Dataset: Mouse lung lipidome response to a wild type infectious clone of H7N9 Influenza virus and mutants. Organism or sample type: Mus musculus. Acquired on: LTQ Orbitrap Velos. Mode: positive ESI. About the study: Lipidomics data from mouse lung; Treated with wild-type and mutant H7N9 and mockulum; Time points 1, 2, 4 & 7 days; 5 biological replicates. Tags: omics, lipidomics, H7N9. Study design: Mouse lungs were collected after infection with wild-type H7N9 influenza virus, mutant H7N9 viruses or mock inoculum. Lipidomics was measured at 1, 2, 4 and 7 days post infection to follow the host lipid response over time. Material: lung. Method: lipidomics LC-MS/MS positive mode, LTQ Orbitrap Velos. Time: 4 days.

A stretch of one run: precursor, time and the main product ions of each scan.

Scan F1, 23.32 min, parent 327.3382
90.982 (1), 95.086 (4), 98.984 (100), 105.033 (3), 151.969 (2), 153.070 (4), 166.200 (2), 174.992 (14), 197.820 (2), 229.100 (3), 233.036 (8), 251.049 (3), 254.294 (2), 286.243 (2), 296.294 (2), 300.819 (2)

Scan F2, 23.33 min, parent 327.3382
123.163 (1), 133.091 (2), 136.997 (1), 169.120 (1), 174.971 (13), 211.201 (1), 227.235 (1), 235.291 (1), 243.184 (1), 250.960 (100), 251.995 (5), 253.274 (7), 267.229 (10), 268.290 (2), 269.268 (2), 281.243 (3), 282.329 (9), 283.313 (2), 295.272 (3), 299.297 (2), 309.191 (20), 310.330 (10)

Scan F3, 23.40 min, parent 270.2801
104.070 (3), 156.171 (4), 158.069 (43), 170.156 (4), 184.095 (9), 185.125 (3), 197.158 (7), 207.057 (7), 210.007 (3), 214.203 (5), 216.060 (4), 224.202 (3), 225.098 (7), 227.174 (3), 228.163 (9), 228.971 (3), 234.252 (12), 252.162 (100), 253.119 (55), 254.232 (6), 261.153 (6), 261.802 (3)

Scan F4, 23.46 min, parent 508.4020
97.102 (4), 104.107 (100), 109.100 (4), 123.117 (4), 123.844 (3), 125.000 (18), 137.132 (4), 149.023 (51), 155.010 (6), 163.015 (25), 164.019 (6), 167.035 (6), 181.026 (7), 184.073 (36), 253.159 (3), 278.044 (3), 367.321 (35), 436.914 (4), 447.285 (11), 448.291 (68), 449.293 (25), 485.553 (4)

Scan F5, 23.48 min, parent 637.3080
104.107 (1), 147.117 (2), 184.073 (12), 187.094 (2), 239.046 (1), 337.024 (8), 393.087 (16), 469.118 (5), 525.180 (44), 581.243 (100), 637.306 (12)

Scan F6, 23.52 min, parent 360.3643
113.145 (7), 119.071 (10), 123.095 (12), 137.103 (6), 169.085 (7), 171.128 (8), 179.100 (8), 255.131 (11), 261.075 (8), 268.336 (46), 269.312 (14), 279.207 (12), 297.174 (43), 300.118 (11), 301.053 (9), 315.219 (100), 317.317 (7), 318.228 (12), 324.077 (6), 325.197 (7), 342.395 (55), 343.206 (54)

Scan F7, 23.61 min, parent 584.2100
223.020 (2), 224.079 (1), 225.056 (2), 299.068 (1), 355.025 (2), 356.031 (1), 357.078 (4), 371.073 (36), 372.092 (28), 373.068 (100), 373.928 (2), 446.963 (2), 520.495 (2), 521.136 (15), 538.467 (2), 539.248 (2), 566.401 (1)

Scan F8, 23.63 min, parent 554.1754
184.150 (4), 315.168 (4), 327.325 (4), 371.167 (16), 381.949 (5), 388.469 (4), 413.327 (8), 436.391 (6), 437.499 (5), 449.297 (6), 473.376 (14), 491.358 (43), 494.442 (5), 495.365 (5), 507.227 (4), 508.485 (18), 509.371 (86), 510.301 (7), 519.041 (4), 535.512 (17), 536.397 (44), 537.448 (100)

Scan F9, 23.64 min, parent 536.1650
100.112 (3), 104.107 (2), 147.066 (3), 149.045 (54), 167.056 (13), 184.074 (5), 221.084 (14), 223.064 (10), 225.043 (4), 239.095 (6), 281.051 (73), 297.081 (1), 299.062 (100), 326.966 (5), 341.018 (10), 344.977 (23), 355.071 (2), 359.029 (15), 395.316 (4), 399.005 (1), 415.037 (45), 503.109 (3)

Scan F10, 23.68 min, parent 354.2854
103.063 (100), 175.118 (71), 267.024 (57), 269.126 (2), 285.032 (4), 291.292 (1), 294.318 (1), 295.270 (5), 296.224 (1), 309.217 (6), 312.357 (1), 313.184 (7), 317.351 (1), 318.309 (1), 335.406 (2), 336.412 (13), 337.258 (34), 339.111 (4)

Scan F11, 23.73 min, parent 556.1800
137.017 (13), 139.029 (11), 328.321 (11), 371.159 (26), 372.127 (31), 373.135 (100), 381.321 (19), 413.474 (12), 416.502 (10), 435.262 (10), 455.163 (22), 475.366 (25), 492.177 (9), 493.494 (45), 494.534 (11), 496.468 (16), 498.437 (14), 510.467 (19), 511.495 (34), 521.002 (47), 538.464 (74), 539.399 (70)

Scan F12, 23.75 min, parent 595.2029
184.054 (14), 195.021 (20), 339.156 (25), 351.219 (15), 371.021 (25), 373.043 (50), 407.317 (14), 454.429 (29), 488.105 (27), 497.279 (19), 519.362 (14), 531.027 (18), 532.380 (14), 535.371 (61), 537.377 (26), 539.208 (17), 549.649 (32), 550.545 (20), 576.848 (51), 577.469 (97), 578.423 (18), 579.067 (100)

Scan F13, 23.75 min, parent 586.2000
223.056 (3), 224.085 (2), 225.055 (6), 299.204 (1), 356.240 (1), 357.181 (6), 358.097 (3), 359.058 (5), 371.093 (9), 372.092 (16), 373.095 (96), 374.082 (49), 375.046 (100), 375.742 (4), 449.190 (3), 507.135 (2), 522.403 (6), 523.151 (27), 540.190 (2), 541.151 (3), 568.523 (3), 569.481 (1)

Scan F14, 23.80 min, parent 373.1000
116.966 (2), 156.823 (2), 180.057 (1), 197.040 (2), 242.783 (2), 267.001 (3), 267.997 (3), 268.996 (14), 283.047 (4), 283.261 (5), 285.010 (24), 286.010 (16), 287.007 (100), 301.058 (6), 341.037 (3), 357.068 (68)

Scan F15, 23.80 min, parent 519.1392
104.107 (9), 149.045 (64), 159.899 (4), 167.055 (16), 200.148 (4), 221.085 (7), 223.063 (9), 225.042 (8), 235.829 (4), 239.097 (5), 281.051 (66), 285.061 (5), 299.062 (100), 326.967 (7), 341.020 (10), 344.977 (33), 359.027 (11), 415.036 (25), 459.249 (10), 507.255 (5)

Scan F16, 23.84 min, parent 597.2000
164.945 (23), 233.183 (19), 339.299 (35), 341.169 (26), 367.411 (90), 393.209 (23), 449.190 (19), 455.412 (23), 502.995 (32), 523.544 (30), 533.449 (29), 534.551 (52), 536.648 (37), 537.401 (26), 539.389 (28), 541.363 (34), 543.320 (21), 551.487 (52), 552.388 (30), 578.942 (55), 579.572 (100), 580.870 (70)

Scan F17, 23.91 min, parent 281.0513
95.086 (1), 179.090 (1), 248.986 (1), 251.002 (1), 265.020 (12), 266.999 (3), 281.052 (100)

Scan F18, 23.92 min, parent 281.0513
111.092 (3), 137.072 (4), 151.185 (3), 183.184 (3), 191.074 (3), 194.791 (3), 196.983 (2), 206.127 (2), 207.087 (5), 222.143 (2), 223.268 (2), 235.247 (6), 236.170 (3), 237.274 (2), 239.126 (4), 245.216 (18), 246.243 (9), 249.249 (2), 253.134 (5), 262.295 (5), 263.239 (100), 264.199 (11)

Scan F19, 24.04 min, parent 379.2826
184.986 (4), 196.240 (3), 197.215 (4), 228.988 (10), 266.217 (3), 277.119 (5), 279.194 (3), 281.260 (8), 291.302 (5), 305.248 (5), 316.171 (8), 319.205 (11), 320.238 (6), 321.190 (10), 323.198 (4), 334.293 (10), 335.294 (8), 337.135 (5), 338.235 (8), 343.295 (10), 361.265 (100), 362.298 (24)

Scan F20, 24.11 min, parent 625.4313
219.072 (73), 295.034 (9), 339.290 (13), 341.136 (11), 370.188 (10), 437.360 (10), 440.428 (40), 483.187 (11), 484.398 (22), 520.133 (12), 524.400 (8), 549.413 (20), 561.905 (12), 562.556 (18), 565.479 (17), 566.724 (19), 567.518 (24), 579.486 (19), 580.500 (21), 593.540 (10), 607.289 (100), 608.250 (35)

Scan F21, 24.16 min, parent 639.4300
94.100 (2), 100.112 (100), 101.116 (17), 150.993 (2), 184.073 (10), 185.839 (2), 219.172 (4), 301.211 (11), 331.034 (2), 333.989 (2), 526.183 (4), 527.188 (6), 552.789 (2), 582.245 (6), 583.249 (34), 587.512 (2), 605.195 (2)

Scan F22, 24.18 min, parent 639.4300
301.178 (8), 311.274 (8), 373.177 (13), 374.166 (13), 383.034 (7), 454.351 (8), 498.480 (7), 521.793 (7), 540.341 (8), 563.470 (8), 564.857 (7), 575.579 (7), 576.469 (12), 579.214 (17), 580.410 (6), 581.513 (16), 582.343 (26), 583.348 (100), 593.432 (10), 594.501 (32), 621.520 (50), 622.412 (17)

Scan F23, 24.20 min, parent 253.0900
97.023 (2), 111.127 (4), 121.154 (2), 125.169 (3), 147.109 (2), 151.112 (3), 155.171 (2), 161.128 (2), 169.050 (4), 175.095 (3), 179.106 (3), 183.120 (2), 193.071 (17), 194.959 (44), 207.196 (12), 210.192 (3), 211.012 (55), 217.131 (13), 217.952 (3), 225.281 (3), 235.165 (100), 236.209 (4)

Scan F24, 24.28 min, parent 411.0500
217.018 (100), 327.078 (3)

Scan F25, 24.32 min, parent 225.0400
119.102 (4), 123.164 (9), 125.127 (3), 127.036 (2), 140.986 (7), 143.071 (4), 147.128 (5), 149.161 (6), 161.025 (3), 163.192 (7), 165.197 (10), 167.208 (2), 179.149 (23), 180.200 (3), 183.006 (39), 189.176 (20), 193.163 (2), 197.177 (4), 207.187 (88), 208.020 (6), 209.051 (100), 211.086 (7)

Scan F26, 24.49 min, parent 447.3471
83.113 (6), 85.118 (20), 141.052 (87), 149.035 (14), 289.210 (100), 294.306 (4), 305.356 (3), 307.240 (35), 321.061 (3), 335.222 (3), 341.305 (3), 343.116 (6), 359.114 (4), 384.258 (7), 387.291 (9), 402.379 (7), 403.309 (3), 429.389 (35), 430.493 (17), 431.202 (76), 431.812 (4), 447.353 (23)

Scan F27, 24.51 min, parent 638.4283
100.112 (26), 131.990 (2), 143.019 (2), 147.117 (2), 184.074 (18), 283.267 (2), 337.023 (4), 337.674 (2), 353.187 (4), 354.193 (6), 393.088 (9), 394.090 (7), 470.119 (2), 493.356 (2), 525.180 (13), 526.182 (32), 581.242 (12), 582.245 (100), 594.446 (3), 621.530 (2)

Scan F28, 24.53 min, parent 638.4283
184.014 (1), 339.286 (1), 354.236 (2), 453.275 (4), 497.451 (3), 523.575 (2), 526.193 (3), 535.346 (2), 539.459 (2), 557.438 (3), 562.268 (1), 575.577 (5), 578.229 (2), 579.099 (2), 581.293 (13), 582.280 (100), 583.268 (7), 593.468 (10), 594.536 (6), 603.457 (2), 620.385 (12), 621.443 (3)

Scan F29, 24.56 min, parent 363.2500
104.992 (12), 133.085 (4), 149.023 (100), 189.175 (4), 251.049 (5), 288.214 (4), 307.112 (10), 307.221 (3), 318.949 (5)

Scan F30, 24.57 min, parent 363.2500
99.058 (52), 148.966 (18), 167.059 (2), 223.075 (2), 232.159 (2), 233.147 (2), 247.037 (100), 247.982 (2), 249.121 (2), 261.049 (2), 265.039 (34), 265.953 (2), 281.033 (3), 300.205 (2), 303.147 (4), 305.159 (4), 307.141 (4), 318.266 (3), 321.065 (2), 327.365 (2), 345.284 (15), 346.253 (3)

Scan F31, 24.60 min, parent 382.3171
103.061 (100), 109.073 (3), 116.150 (2), 174.165 (2), 175.105 (52), 220.212 (2), 222.261 (2), 241.142 (2), 284.306 (4), 301.266 (3), 308.104 (4), 309.308 (3), 319.281 (3), 321.267 (3), 322.251 (10), 324.270 (4), 327.354 (3), 337.176 (39), 338.256 (4), 341.200 (7), 364.264 (59), 365.176 (14)

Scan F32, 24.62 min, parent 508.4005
141.099 (2), 166.967 (1), 289.184 (4), 305.317 (1), 307.154 (38), 307.966 (1), 367.255 (2), 421.289 (3), 444.246 (4), 445.314 (100), 448.364 (1), 449.442 (1), 463.274 (35), 472.221 (1), 490.331 (9), 491.276 (2)

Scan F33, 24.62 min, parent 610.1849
100.112 (2), 147.065 (1), 149.045 (17), 167.056 (3), 184.073 (4), 221.084 (26), 225.043 (2), 239.095 (11), 267.000 (3), 281.052 (13), 285.010 (31), 299.062 (18), 341.018 (1), 344.976 (4), 355.070 (100), 371.103 (1), 373.081 (1), 400.985 (10), 415.037 (9), 418.995 (7), 425.329 (2), 489.055 (1)

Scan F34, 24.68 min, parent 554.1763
195.031 (8), 283.314 (13), 371.156 (8), 439.211 (7), 445.398 (9), 449.383 (10), 463.468 (8), 473.566 (14), 477.474 (7), 491.507 (85), 492.362 (8), 494.066 (19), 495.413 (7), 496.345 (15), 508.491 (17), 509.387 (100), 510.526 (66), 518.352 (8), 519.316 (9), 535.512 (36), 536.543 (61), 537.463 (80)

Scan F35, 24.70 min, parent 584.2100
223.067 (4), 224.981 (5), 229.151 (5), 311.380 (4), 355.016 (2), 356.273 (2), 357.183 (4), 371.087 (36), 372.089 (24), 373.074 (100), 374.068 (2), 447.134 (3), 499.309 (2), 503.420 (3), 521.122 (30), 537.373 (1), 538.353 (2), 539.377 (5), 548.409 (2), 565.906 (5), 566.601 (5), 567.572 (9)

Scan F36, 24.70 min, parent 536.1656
100.112 (2), 147.066 (3), 149.045 (57), 167.056 (13), 184.073 (2), 221.085 (13), 223.064 (11), 225.043 (4), 239.095 (7), 281.052 (73), 283.032 (1), 297.082 (1), 299.062 (100), 326.966 (6), 341.019 (10), 344.977 (20), 355.070 (2), 359.029 (15), 415.037 (45), 503.109 (2)

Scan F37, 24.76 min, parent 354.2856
103.071 (100), 175.040 (70), 266.984 (7), 294.178 (1), 295.144 (1), 309.292 (4), 313.166 (2), 318.281 (1), 319.290 (1), 336.276 (11), 337.213 (35)

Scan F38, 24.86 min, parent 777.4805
184.064 (4), 191.196 (3), 321.185 (6), 377.201 (9), 422.375 (4), 463.215 (5), 491.295 (2), 504.293 (2), 508.370 (4), 584.359 (4), 592.625 (12), 602.311 (2), 640.448 (14), 658.540 (3), 678.395 (4), 695.205 (3), 696.418 (100), 714.529 (4), 717.555 (3), 732.712 (2), 759.516 (14), 760.560 (2)

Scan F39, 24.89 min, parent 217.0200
84.098 (3), 99.015 (2), 109.112 (2), 111.101 (9), 111.943 (2), 114.990 (4), 127.129 (4), 146.957 (16), 154.989 (38), 157.161 (44), 157.974 (6), 161.129 (3), 170.132 (4), 171.021 (4), 173.104 (71), 173.970 (4), 175.141 (20), 175.983 (100), 184.962 (5), 189.206 (6), 198.994 (79), 200.050 (10)

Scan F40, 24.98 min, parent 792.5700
129.864 (4), 133.086 (30), 184.073 (100), 274.909 (4), 331.937 (4), 436.944 (4), 465.235 (9), 500.741 (5), 509.204 (18), 561.979 (4), 607.555 (26), 612.310 (5), 645.675 (5), 710.022 (4), 715.112 (5), 773.496 (6)

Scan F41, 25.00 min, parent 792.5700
184.037 (2), 429.289 (1), 465.317 (1), 605.641 (14), 606.602 (14), 607.580 (100), 608.799 (1), 648.659 (3), 651.612 (8), 657.343 (1), 669.606 (1), 695.522 (1), 705.507 (1), 729.679 (2), 733.585 (2), 747.440 (1), 749.555 (1), 756.445 (1), 773.812 (1), 774.593 (8), 775.570 (2), 783.764 (4)

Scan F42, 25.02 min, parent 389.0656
104.056 (9), 163.132 (7), 194.986 (7), 216.970 (8), 239.121 (9), 253.145 (6), 268.207 (11), 269.037 (8), 279.217 (8), 301.278 (6), 325.314 (11), 326.338 (30), 343.213 (10), 344.222 (32), 345.289 (5), 346.361 (6), 347.262 (6), 353.370 (8), 356.424 (6), 370.384 (64), 371.240 (100), 372.304 (22)

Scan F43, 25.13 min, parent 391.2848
113.056 (30), 148.950 (97), 166.975 (25), 251.049 (2), 260.052 (1), 261.023 (21), 275.189 (1), 279.092 (100), 317.247 (1), 331.123 (2), 333.261 (2), 335.228 (1), 345.352 (2), 346.278 (4), 372.705 (1), 373.310 (11), 374.196 (3)

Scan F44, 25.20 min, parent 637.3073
165.031 (15), 184.074 (3), 229.099 (3), 239.084 (2), 241.063 (7), 297.126 (14), 337.025 (2), 353.188 (100), 393.087 (4), 469.116 (1), 469.159 (2), 525.159 (7), 525.225 (24), 581.204 (11), 581.286 (84)

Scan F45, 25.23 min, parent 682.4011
165.031 (2), 241.063 (1), 297.126 (2), 353.189 (30), 525.218 (7), 581.281 (51), 637.343 (100)

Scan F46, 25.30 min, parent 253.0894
85.039 (3), 100.104 (3), 111.126 (4), 123.045 (5), 141.123 (5), 147.110 (3), 151.057 (5), 169.100 (6), 177.091 (4), 183.228 (3), 192.985 (14), 194.999 (40), 197.191 (7), 207.208 (13), 209.166 (4), 210.990 (57), 211.963 (6), 217.142 (25), 217.987 (4), 225.188 (9), 235.171 (100), 235.929 (8)

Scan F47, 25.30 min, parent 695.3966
125.118 (5), 184.073 (37), 201.766 (4), 223.771 (4), 296.803 (5), 316.706 (4), 353.186 (13), 518.498 (6), 525.207 (6), 578.272 (5), 581.278 (39), 583.415 (5), 637.341 (100)

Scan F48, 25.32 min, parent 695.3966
482.386 (1), 506.439 (2), 510.451 (4), 521.207 (1), 552.624 (2), 571.615 (4), 578.072 (1), 581.246 (1), 597.601 (3), 619.302 (2), 631.668 (1), 632.568 (2), 634.994 (2), 637.394 (100), 638.428 (3), 639.404 (1), 650.367 (5), 651.340 (1), 659.375 (2), 660.618 (4), 677.007 (3), 677.643 (9)

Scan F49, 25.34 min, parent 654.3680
169.092 (3), 195.045 (3), 398.278 (3), 469.395 (7), 479.462 (3), 513.389 (4), 531.445 (4), 537.542 (4), 555.486 (3), 560.610 (3), 566.939 (3), 573.510 (9), 590.531 (5), 591.493 (22), 594.322 (4), 596.545 (3), 609.488 (16), 610.355 (9), 618.431 (3), 636.463 (47), 637.440 (100), 638.207 (3)

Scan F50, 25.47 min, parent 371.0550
106.121 (2), 128.932 (7), 146.956 (7), 160.995 (2), 194.941 (23), 237.116 (2), 241.172 (8), 259.122 (33), 286.890 (2), 294.972 (10), 310.151 (2), 310.979 (8), 313.147 (2), 325.233 (2), 326.202 (3), 328.945 (100), 329.960 (3), 352.291 (5), 353.169 (25), 354.190 (5), 355.035 (85), 356.066 (2)

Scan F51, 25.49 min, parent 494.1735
141.104 (6), 184.102 (12), 293.230 (5), 307.258 (12), 354.033 (4), 364.292 (6), 379.447 (4), 389.247 (5), 395.247 (4), 405.347 (5), 431.321 (36), 434.310 (7), 436.280 (8), 445.258 (9), 448.429 (6), 449.277 (97), 450.294 (6), 458.070 (8), 459.228 (10), 475.427 (22), 476.385 (100), 477.527 (15)

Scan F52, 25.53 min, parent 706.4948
184.013 (100), 367.142 (2), 423.351 (2), 478.528 (2), 496.558 (2), 521.549 (4), 560.767 (2), 563.999 (2), 565.562 (4), 576.469 (2), 592.540 (2), 608.643 (2), 633.350 (4), 643.696 (5), 645.492 (3), 646.462 (4), 648.515 (18), 661.534 (5), 662.552 (6), 663.466 (2), 675.715 (2), 688.554 (12)

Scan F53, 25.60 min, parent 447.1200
147.117 (49), 149.024 (9), 149.045 (34), 151.042 (10), 161.036 (21), 165.031 (7), 177.031 (20), 215.144 (14), 223.051 (21), 225.043 (8), 227.040 (7), 259.013 (100), 271.207 (13), 279.115 (13), 326.988 (8), 335.045 (31), 341.019 (8), 343.016 (42), 359.031 (8), 360.031 (11), 361.027 (60), 391.107 (42)

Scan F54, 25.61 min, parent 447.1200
99.129 (2), 141.075 (8), 149.005 (1), 271.139 (1), 279.127 (1), 289.087 (11), 307.091 (4), 335.124 (7), 342.029 (1), 343.007 (4), 391.132 (15), 429.236 (5), 430.366 (4), 431.098 (100), 431.877 (2)

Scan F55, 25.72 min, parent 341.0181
91.058 (1), 95.086 (2), 97.101 (1), 109.102 (1), 111.117 (1), 123.117 (1), 137.132 (1), 209.078 (1), 267.270 (1), 285.279 (1), 296.295 (3), 310.971 (1), 324.987 (38), 341.019 (100)

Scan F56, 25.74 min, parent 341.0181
97.125 (8), 123.066 (14), 138.978 (8), 151.065 (8), 209.075 (15), 211.242 (12), 241.171 (7), 265.041 (7), 267.279 (17), 281.200 (57), 282.220 (8), 282.939 (6), 285.341 (25), 295.151 (26), 296.245 (32), 299.292 (24), 309.282 (13), 322.250 (22), 323.238 (100), 324.200 (12), 325.095 (37), 326.061 (36)

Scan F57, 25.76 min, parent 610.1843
100.113 (1), 149.045 (20), 167.056 (3), 167.980 (1), 184.074 (5), 221.085 (32), 225.043 (3), 239.095 (15), 266.999 (6), 268.979 (2), 281.052 (19), 285.010 (41), 299.062 (23), 326.967 (2), 344.977 (6), 355.070 (100), 373.078 (1), 400.985 (14), 415.038 (9), 418.996 (7), 425.327 (1), 489.057 (2)

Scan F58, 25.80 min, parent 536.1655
100.112 (1), 104.107 (5), 147.066 (4), 149.045 (52), 167.056 (12), 184.073 (2), 221.084 (12), 223.064 (11), 225.044 (4), 239.095 (6), 281.052 (75), 283.029 (1), 299.062 (100), 326.966 (5), 341.019 (10), 344.977 (21), 355.070 (2), 359.029 (15), 399.005 (1), 415.037 (46), 503.108 (3)

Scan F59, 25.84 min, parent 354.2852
103.065 (100), 175.083 (75), 194.216 (1), 267.058 (5), 294.306 (2), 295.242 (1), 309.224 (4), 319.342 (2), 336.388 (13), 337.244 (38)

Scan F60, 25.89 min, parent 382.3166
103.011 (100), 119.094 (2), 152.158 (2), 175.024 (61), 268.095 (3), 277.248 (4), 284.268 (3), 291.251 (3), 294.166 (2), 319.223 (3), 320.906 (3), 322.180 (6), 323.020 (5), 324.036 (6), 337.163 (33), 339.010 (2), 340.268 (2), 341.141 (3), 346.356 (4), 347.359 (6), 364.263 (44), 365.355 (22)

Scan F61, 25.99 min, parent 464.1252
113.123 (4), 123.157 (5), 139.053 (3), 155.060 (3), 171.135 (5), 193.215 (3), 332.226 (3), 334.317 (8), 380.144 (3), 383.307 (5), 390.340 (3), 401.377 (6), 404.442 (8), 406.310 (4), 407.319 (5), 408.230 (5), 417.879 (3), 419.343 (48), 428.373 (5), 429.246 (3), 446.347 (64), 447.177 (100)

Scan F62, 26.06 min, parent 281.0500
104.993 (7), 109.051 (4), 111.084 (4), 113.103 (4), 148.880 (4), 151.132 (4), 165.119 (6), 179.167 (4), 183.082 (4), 185.171 (4), 193.117 (6), 205.078 (4), 206.013 (4), 207.212 (5), 211.205 (5), 221.063 (60), 221.855 (9), 245.254 (25), 253.219 (7), 262.302 (11), 263.184 (100), 264.128 (9)

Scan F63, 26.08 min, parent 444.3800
223.229 (2), 245.302 (3), 263.314 (2), 300.182 (3), 311.326 (100), 312.322 (3), 325.405 (4), 326.388 (2), 339.322 (4), 341.242 (3), 345.241 (4), 363.230 (8), 381.284 (22), 384.127 (3), 385.285 (3), 386.256 (2), 398.288 (2), 399.265 (29), 400.208 (4), 426.364 (22), 427.394 (20), 429.231 (8)
